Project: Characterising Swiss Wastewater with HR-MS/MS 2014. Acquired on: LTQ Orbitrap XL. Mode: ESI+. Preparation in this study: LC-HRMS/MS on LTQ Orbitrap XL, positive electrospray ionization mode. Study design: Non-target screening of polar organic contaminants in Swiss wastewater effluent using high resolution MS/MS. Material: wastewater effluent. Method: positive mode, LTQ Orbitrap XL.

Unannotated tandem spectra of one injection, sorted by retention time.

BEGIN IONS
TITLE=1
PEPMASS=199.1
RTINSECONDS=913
71.9 48
74.0 5
84.9 12
95.0 3
99.0 4
100.0 6
109.0 9
110.7 3
112.9 4
121.0 3
125.0 39
126.0 100
127.8 4
135.0 20
137.1 4
138.0 3
138.9 10
141.0 14
141.9 4
153.0 9
154.9 18
157.1 11
163.1 7
167.0 74
168.9 6
170.9 13
181.1 23
185.1 4
END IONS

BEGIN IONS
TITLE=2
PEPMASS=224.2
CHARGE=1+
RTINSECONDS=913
104.9 3
113.9 2
134.0 2
142.0 25
156.0 8
166.2 5
170.0 100
175.0 3
180.0 14
184.1 63
193.9 9
198.1 3
199.0 4
207.9 21
208.8 8
211.1 9
END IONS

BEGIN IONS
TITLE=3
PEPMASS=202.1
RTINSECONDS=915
72.0 3
101.8 3
123.9 9
132.1 5
138.2 3
145.8 100
159.9 2
169.9 47
174.0 8
184.1 10
185.0 13
END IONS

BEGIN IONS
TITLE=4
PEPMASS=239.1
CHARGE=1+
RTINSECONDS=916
72.0 8
89.1 6
90.9 32
104.9 16
109.0 4
118.9 6
133.0 16
135.0 3
137.0 2
147.1 3
162.0 2
164.8 7
170.8 3
175.0 3
179.0 3
180.7 6
182.0 100
183.2 6
193.0 19
195.1 52
196.2 8
196.9 24
206.9 38
211.0 5
221.0 49
224.2 5
END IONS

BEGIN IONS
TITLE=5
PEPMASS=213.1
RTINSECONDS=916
72.0 45
78.0 33
82.9 15
88.0 41
92.8 5
95.0 6
96.8 5
107.0 7
108.9 20
121.0 7
124.9 6
127.0 9
134.9 16
139.0 16
141.0 100
149.1 10
150.9 5
152.9 55
157.1 17
162.8 8
164.0 8
166.9 9
169.1 8
170.1 13
171.0 48
180.3 17
181.0 75
195.1 58
END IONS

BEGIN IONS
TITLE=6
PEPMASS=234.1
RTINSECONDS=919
91.0 2
99.0 3
104.8 2
119.0 5
119.8 3
144.3 3
146.1 26
147.0 2
148.0 30
159.8 15
175.1 7
176.0 16
188.0 15
193.1 4
201.8 4
205.1 2
206.0 11
216.0 9
216.9 100
END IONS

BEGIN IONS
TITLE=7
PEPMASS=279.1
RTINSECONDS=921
149.0 50
200.9 100
204.8 83
211.0 4
219.1 4
222.9 5
233.0 5
246.9 50
261.2 11
END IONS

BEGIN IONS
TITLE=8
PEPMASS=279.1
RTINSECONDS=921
54.4 4
57.1 3
57.8 4
62.1 3
68.0 3
70.5 3
71.8 3
75.6 3
76.5 3
77.0 4
81.1 3
84.1 4
85.0 7
85.9 3
101.0 4
117.0 5
132.0 3
136.2 3
148.8 4
149.0 100
163.0 3
167.1 3
191.4 4
201.0 8
247.1 10
279.1 38
END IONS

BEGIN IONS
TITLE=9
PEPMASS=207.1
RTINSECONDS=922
72.0 12
88.9 35
90.8 6
100.8 2
106.9 3
129.0 8
132.9 56
137.0 4
143.0 3
145.0 27
150.9 100
163.0 2
165.0 17
174.8 18
179.0 3
189.0 16
190.0 3
END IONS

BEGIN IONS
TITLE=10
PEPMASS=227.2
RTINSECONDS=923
90.8 6
111.0 2
124.9 2
158.8 100
169.0 3
171.0 5
177.1 2
184.1 4
185.1 4
191.0 4
194.9 17
209.0 35
END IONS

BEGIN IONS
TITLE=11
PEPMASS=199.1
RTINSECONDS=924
69.0 4
70.9 4
72.0 34
74.1 6
84.9 12
96.9 9
109.0 10
110.9 21
117.0 3
120.0 2
125.0 34
125.9 100
128.0 11
134.9 15
138.0 4
139.0 12
140.9 8
142.9 3
154.9 19
156.2 4
157.1 5
167.0 73
170.6 9
171.1 4
181.1 19
END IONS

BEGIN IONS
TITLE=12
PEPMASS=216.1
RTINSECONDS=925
109.7 3
132.0 8
133.0 7
145.1 3
151.8 2
156.9 13
171.1 13
171.9 2
173.0 15
173.9 100
181.0 3
184.0 19
187.2 6
188.0 6
198.2 18
199.0 22
201.1 2
END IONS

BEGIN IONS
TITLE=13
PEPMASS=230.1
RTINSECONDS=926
112.2 3
174.0 100
187.0 4
187.9 3
197.9 11
212.2 8
213.0 10
END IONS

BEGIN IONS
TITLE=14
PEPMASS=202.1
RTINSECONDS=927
124.0 9
132.0 10
145.9 100
169.8 34
172.0 2
174.0 8
184.0 8
185.0 15
END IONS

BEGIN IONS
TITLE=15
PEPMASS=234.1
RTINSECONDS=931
99.9 2
119.4 3
119.9 7
121.9 4
132.0 2
146.1 16
147.9 38
158.1 3
160.0 21
163.9 3
174.1 3
175.1 16
176.0 11
177.9 6
187.1 5
187.9 9
192.1 15
198.3 3
202.1 4
205.9 31
216.1 12
217.0 100
END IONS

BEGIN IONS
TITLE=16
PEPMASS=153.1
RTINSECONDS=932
82.9 3
84.0 11
95.1 8
111.2 4
120.9 100
134.9 12
138.9 7
END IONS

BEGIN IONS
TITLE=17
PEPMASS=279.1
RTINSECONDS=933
148.9 54
200.9 81
203.9 3
204.8 100
222.9 7
233.0 3
247.0 54
249.1 2
261.0 16
END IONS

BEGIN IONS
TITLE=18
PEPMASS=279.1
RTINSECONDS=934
54.5 4
61.6 5
63.9 4
71.5 4
72.6 4
76.6 5
77.2 4
79.0 4
82.0 4
85.0 5
87.9 4
96.1 5
99.0 4
102.2 5
107.4 4
119.1 5
119.7 4
149.0 100
159.9 4
182.4 4
184.6 4
201.0 7
219.1 7
247.1 11
276.3 4
279.0 4
279.1 60
END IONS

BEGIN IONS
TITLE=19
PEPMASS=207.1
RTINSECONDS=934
71.8 17
80.9 3
86.8 3
88.8 46
90.9 6
106.8 2
129.2 3
131.0 2
132.9 67
137.0 3
145.0 37
150.9 100
160.9 7
162.1 3
164.9 18
174.9 24
179.0 9
188.9 21
190.0 6
END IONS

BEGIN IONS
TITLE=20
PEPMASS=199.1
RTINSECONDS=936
69.0 18
71.0 3
72.0 18
74.0 3
84.9 7
96.9 4
109.0 4
110.9 100
113.0 3
124.9 30
125.9 58
135.0 8
139.0 6
141.0 4
142.9 4
149.0 3
154.8 15
157.0 4
163.1 3
166.2 3
167.0 65
170.8 5
181.0 13
END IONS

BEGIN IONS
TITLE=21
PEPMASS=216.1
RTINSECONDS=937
133.0 7
152.0 2
157.0 9
160.1 3
171.0 10
172.0 2
173.2 6
173.9 100
183.0 2
184.0 7
187.1 4
188.0 3
198.1 13
199.1 24
END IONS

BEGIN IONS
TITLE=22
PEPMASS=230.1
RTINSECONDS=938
103.0 5
173.9 100
185.9 3
187.9 7
195.2 3
197.9 13
212.0 16
213.0 7
END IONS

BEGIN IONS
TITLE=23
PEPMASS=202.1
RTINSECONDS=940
124.0 8
131.9 13
145.8 100
153.2 2
161.1 3
166.5 3
169.9 39
174.0 6
184.0 10
185.0 15
END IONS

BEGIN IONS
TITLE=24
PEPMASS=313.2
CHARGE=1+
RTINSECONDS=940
90.7 4
126.8 6
148.0 4
149.0 7
157.0 6
182.9 10
186.9 8
198.9 13
205.1 5
206.9 3
211.1 10
224.9 8
238.9 4
242.5 5
245.3 3
248.9 14
256.9 4
263.3 6
266.8 23
268.2 4
269.1 5
277.3 10
280.5 5
281.1 100
283.0 17
294.6 5
295.2 45
296.2 19
END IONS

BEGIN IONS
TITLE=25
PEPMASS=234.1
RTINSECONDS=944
90.8 2
99.0 5
119.0 6
119.9 6
133.1 7
146.1 23
147.1 2
148.0 22
158.0 6
160.1 16
175.1 15
176.0 18
185.1 3
188.1 8
191.9 2
193.2 3
201.8 8
206.0 25
216.1 18
217.0 100
END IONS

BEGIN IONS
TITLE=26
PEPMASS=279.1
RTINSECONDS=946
148.9 40
200.9 100
204.8 71
210.9 5
219.1 3
223.1 6
233.1 5
247.0 48
261.1 10
261.9 3
END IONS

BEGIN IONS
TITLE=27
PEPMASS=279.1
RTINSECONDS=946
51.1 4
51.9 7
56.1 4
56.9 5
58.8 5
65.8 5
66.1 6
76.2 5
84.3 5
85.0 6
88.8 5
130.8 6
136.5 5
149.0 100
152.5 4
201.0 12
247.1 15
254.7 5
266.6 4
279.1 66
END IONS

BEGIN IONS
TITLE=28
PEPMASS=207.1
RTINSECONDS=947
72.0 22
89.0 46
90.8 9
111.3 2
119.0 3
129.0 7
132.4 6
133.0 55
137.0 4
145.0 52
149.1 4
151.0 100
160.9 6
163.0 2
164.0 3
164.9 13
174.9 35
179.1 2
189.1 19
END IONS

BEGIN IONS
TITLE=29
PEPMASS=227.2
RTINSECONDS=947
90.8 10
100.0 3
109.2 3
133.1 3
139.3 2
148.9 2
158.8 100
166.9 2
171.0 5
172.9 2
180.9 2
182.9 3
184.1 9
185.0 15
191.2 7
194.9 20
209.1 50
END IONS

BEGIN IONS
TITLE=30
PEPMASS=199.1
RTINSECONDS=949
69.0 11
71.9 42
84.8 23
86.9 4
97.0 5
99.0 4
100.0 5
108.8 5
111.0 74
113.0 4
117.0 7
125.0 45
125.9 93
126.9 8
128.0 4
134.9 6
139.0 12
140.8 4
142.9 10
152.2 6
152.9 6
154.8 38
157.1 9
166.4 26
167.0 100
169.2 8
171.0 16
181.1 20
END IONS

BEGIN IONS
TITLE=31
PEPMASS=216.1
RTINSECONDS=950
105.0 2
148.1 2
152.0 8
157.0 16
171.0 8
172.1 3
173.0 27
173.9 100
181.0 4
184.0 16
185.8 2
187.2 6
188.1 4
198.1 15
199.0 14
END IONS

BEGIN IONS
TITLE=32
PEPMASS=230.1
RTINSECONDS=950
161.9 3
173.9 100
197.9 17
212.1 9
213.0 10
END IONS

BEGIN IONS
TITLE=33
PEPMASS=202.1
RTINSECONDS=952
117.0 3
124.1 19
132.0 11
138.0 3
146.0 100
156.2 4
168.9 5
170.1 34
174.0 19
184.1 5
185.0 15
END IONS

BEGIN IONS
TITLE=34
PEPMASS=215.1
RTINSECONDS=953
71.9 3
82.8 3
84.2 2
84.8 9
101.9 6
105.9 30
107.0 3
108.3 2
114.8 3
130.9 4
140.8 14
144.9 3
151.0 32
152.9 2
155.0 6
158.1 6
158.8 23
169.1 4
170.2 3
170.7 100
173.1 3
182.9 31
185.1 10
186.0 6
186.9 47
196.9 7
198.1 4
200.9 4
END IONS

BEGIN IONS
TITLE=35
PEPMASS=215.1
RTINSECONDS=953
54.1 4
54.8 4
65.1 3
65.9 3
66.1 5
72.8 4
78.9 4
79.4 4
85.0 14
99.2 4
106.1 5
112.9 8
113.4 4
117.0 4
127.0 9
130.9 11
140.9 16
153.9 4
158.9 100
172.2 4
END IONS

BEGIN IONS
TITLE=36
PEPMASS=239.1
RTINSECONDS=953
71.9 6
78.1 6
90.9 13
99.0 3
119.0 2
133.1 9
141.0 3
142.8 3
147.1 3
163.0 7
165.1 4
166.0 9
171.1 10
179.0 6
181.1 5
182.0 100
183.0 4
193.0 5
194.3 5
195.1 44
197.1 7
203.0 5
207.0 56
208.7 5
221.0 39
223.1 3
END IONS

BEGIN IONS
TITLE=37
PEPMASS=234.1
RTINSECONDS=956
99.0 6
120.0 5
146.0 18
148.0 37
158.0 2
160.0 15
171.9 2
174.2 6
175.0 13
176.1 13
186.0 4
188.0 26
189.0 2
206.0 23
215.9 6
217.0 100
END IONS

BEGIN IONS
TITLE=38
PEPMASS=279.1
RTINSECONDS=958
148.9 41
181.0 2
200.9 100
204.8 57
211.0 4
218.8 3
223.0 3
232.9 5
246.9 46
261.1 9
END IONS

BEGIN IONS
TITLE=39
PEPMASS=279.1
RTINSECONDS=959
54.8 6
55.9 5
69.6 7
69.9 5
72.5 5
77.2 5
79.1 5
79.3 5
81.4 5
85.4 5
101.8 5
111.5 5
117.7 5
119.2 5
134.7 6
149.0 100
158.1 5
163.4 5
171.1 5
177.2 5
193.0 5
201.0 15
244.5 6
247.1 14
279.1 74
END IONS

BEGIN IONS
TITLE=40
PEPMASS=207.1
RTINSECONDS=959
72.0 21
88.9 34
90.9 15
100.9 5
132.0 3
132.9 64
137.1 4
145.0 32
147.0 2
150.9 100
161.0 7
165.0 11
175.0 21
189.0 13
189.8 3
192.1 2
END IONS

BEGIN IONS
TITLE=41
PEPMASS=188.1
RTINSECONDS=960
85.0 8
87.8 5
88.9 12
118.1 3
124.0 10
129.1 3
131.9 8
146.0 100
153.2 3
156.0 41
159.0 4
170.0 36
171.0 20
173.0 4
END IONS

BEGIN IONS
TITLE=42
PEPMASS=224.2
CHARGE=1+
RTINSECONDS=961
92.0 2
121.8 2
133.3 3
134.0 3
141.0 4
142.0 10
148.0 3
151.9 2
163.1 6
170.0 100
180.1 7
183.9 72
190.9 6
193.8 28
198.0 3
208.1 8
209.1 12
211.1 8
END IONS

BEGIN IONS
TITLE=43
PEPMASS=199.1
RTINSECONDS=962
69.0 6
71.9 36
74.0 13
84.9 18
95.0 4
97.1 8
106.9 6
109.0 9
111.0 31
112.8 6
125.0 35
126.0 88
126.8 4
128.1 8
131.0 5
135.0 14
139.1 13
140.9 20
142.2 8
142.9 5
154.8 29
156.1 4
166.0 4
166.9 100
168.9 4
170.9 10
181.0 27
182.1 10
END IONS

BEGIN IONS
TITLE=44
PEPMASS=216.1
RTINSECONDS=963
84.7 3
109.8 7
121.3 3
132.9 10
152.1 4
157.0 12
160.0 5
171.0 22
171.9 6
172.9 21
173.8 100
181.1 3
183.0 3
184.0 16
186.8 6
188.1 7
198.1 33
199.0 35
200.0 3
END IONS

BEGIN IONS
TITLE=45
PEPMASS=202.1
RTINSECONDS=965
96.0 3
101.9 2
124.0 14
145.9 100
164.5 3
167.0 6
170.0 32
174.1 8
184.1 13
185.1 21
END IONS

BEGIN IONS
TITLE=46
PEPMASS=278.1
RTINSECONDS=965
134.0 3
184.1 2
200.9 6
209.9 100
232.2 5
236.1 16
242.2 6
245.8 37
251.1 4
260.2 24
261.8 4
263.2 4
END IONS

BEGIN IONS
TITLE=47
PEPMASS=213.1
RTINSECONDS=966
71.8 35
78.0 30
80.9 6
82.9 25
92.2 4
97.1 8
106.9 10
109.0 20
111.0 18
114.9 13
123.0 5
125.0 11
131.1 5
135.0 10
138.9 29
141.1 49
148.9 13
152.9 32
163.8 17
166.9 15
168.7 4
171.1 28
171.6 4
176.9 15
180.9 100
182.9 4
184.9 9
195.0 49
END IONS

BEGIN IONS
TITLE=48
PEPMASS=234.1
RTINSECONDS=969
90.7 5
119.1 4
120.1 7
133.3 2
135.0 3
136.0 4
146.0 27
147.0 4
148.1 39
158.0 3
160.0 28
162.1 4
174.1 3
175.1 18
176.2 16
188.1 13
192.9 4
201.0 3
201.9 10
206.0 31
216.1 7
217.0 100
END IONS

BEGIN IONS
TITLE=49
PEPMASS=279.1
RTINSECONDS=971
148.9 52
173.1 2
191.0 2
201.0 100
204.2 6
204.8 77
211.0 5
218.9 3
223.0 4
233.1 3
237.0 2
246.4 5
247.0 55
249.2 2
261.0 10
END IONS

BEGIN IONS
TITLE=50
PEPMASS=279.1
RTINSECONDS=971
51.0 6
71.1 6
75.0 6
89.9 6
92.3 6
96.9 7
97.3 6
103.7 6
104.3 7
110.3 6
119.9 6
136.2 6
140.0 6
146.3 7
149.0 100
149.6 6
155.2 7
158.9 6
165.4 5
173.2 6
193.7 7
198.1 6
201.0 16
238.2 5
247.1 11
266.3 5
275.6 5
279.1 87
END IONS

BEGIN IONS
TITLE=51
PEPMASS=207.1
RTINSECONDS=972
72.0 18
88.8 36
90.8 9
101.1 4
129.0 7
132.9 64
144.9 46
147.3 6
150.9 100
161.0 6
162.9 2
164.4 3
165.0 8
171.0 3
174.9 36
178.9 3
189.0 6
END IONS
